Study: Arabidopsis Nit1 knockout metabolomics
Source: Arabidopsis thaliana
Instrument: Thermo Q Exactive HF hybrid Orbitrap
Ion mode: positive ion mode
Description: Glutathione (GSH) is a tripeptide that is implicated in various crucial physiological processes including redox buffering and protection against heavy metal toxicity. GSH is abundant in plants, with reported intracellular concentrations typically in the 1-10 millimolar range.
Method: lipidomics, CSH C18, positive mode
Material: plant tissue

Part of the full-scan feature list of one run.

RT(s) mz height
561 885.674 6.3e5
561 212.075 4.4e5
563 214.102 1.3e6
564 920.772 6.8e5
564 925.727 4.4e5
565 131.163 2.0e6
565 706.651 5.9e5
568 543.493 3.8e5
569 150.027 3.4e6
569 436.343 5.2e5
570 191.071 7.3e5
570 579.294 4.8e5
570 999.815 3.5e5
570 130.161 4.8e5
572 722.719 4.0e5
573 132.139 5.8e5
574 410.779 3.3e5
574 1068.351 1.5e6
574 532.546 5.6e5
575 1016.845 3.9e6
575 1021.800 2.9e6
575 981.807 5.0e5
575 1044.875 3.9e5
575 1086.922 3.5e5
575 369.352 3.5e5
575 1037.774 3.3e5
575 135.084 3.2e5
576 131.163 2.3e6
576 214.102 1.4e6
576 213.232 3.4e5
576 214.953 3.3e5
576 279.178 4.4e5
577 772.698 5.2e5
577 477.447 3.9e5
577 133.590 9.1e5
577 133.701 7.0e5
577 133.812 5.2e5
577 353.305 3.3e5
578 743.632 3.2e5
578 279.174 4.0e5
579 150.027 3.0e6
579 214.109 4.1e5
580 383.332 3.6e5
580 409.384 6.4e5
581 150.027 3.4e6
581 214.071 4.1e5
581 131.163 2.4e6
582 994.860 8.1e5
582 999.816 6.6e5
582 891.685 5.3e5
582 1041.825 4.5e5
582 917.700 4.1e5
583 325.221 4.9e5
584 214.035 3.5e5
586 922.787 9.8e5
586 927.743 6.7e5
587 150.027 3.2e6
587 214.032 3.9e5
587 214.145 3.4e5
589 971.783 4.9e5
590 682.651 1.1e6
590 966.828 4.6e5
590 972.787 3.5e5
593 687.607 6.7e5
593 812.730 1.2e6
593 545.509 6.6e5
593 279.174 4.1e5
593 817.684 5.7e5
593 213.232 3.7e5
593 214.953 3.6e5
594 695.576 4.8e5
594 411.786 4.4e5
594 690.620 3.7e5
595 214.102 1.3e6
595 1143.370 1.6e6
596 1142.369 1.2e6
596 709.591 4.9e5
600 774.714 5.3e5
600 477.447 4.4e5
601 545.509 3.8e6
601 817.685 1.2e6
601 191.071 1.1e6
601 812.729 5.0e5
601 562.536 3.4e5
603 279.145 4.4e5
603 877.727 2.2e6
603 872.772 3.7e6
603 846.756 8.3e5
604 851.711 5.8e5
604 900.795 7.8e5
605 839.669 4.3e5
605 834.714 1.4e6
606 150.027 3.7e6
606 898.787 3.3e6
606 903.743 2.2e6
606 383.368 3.6e5
606 678.620 4.4e5
607 683.575 6.4e5
607 1022.892 5.2e5
607 214.954 3.5e5
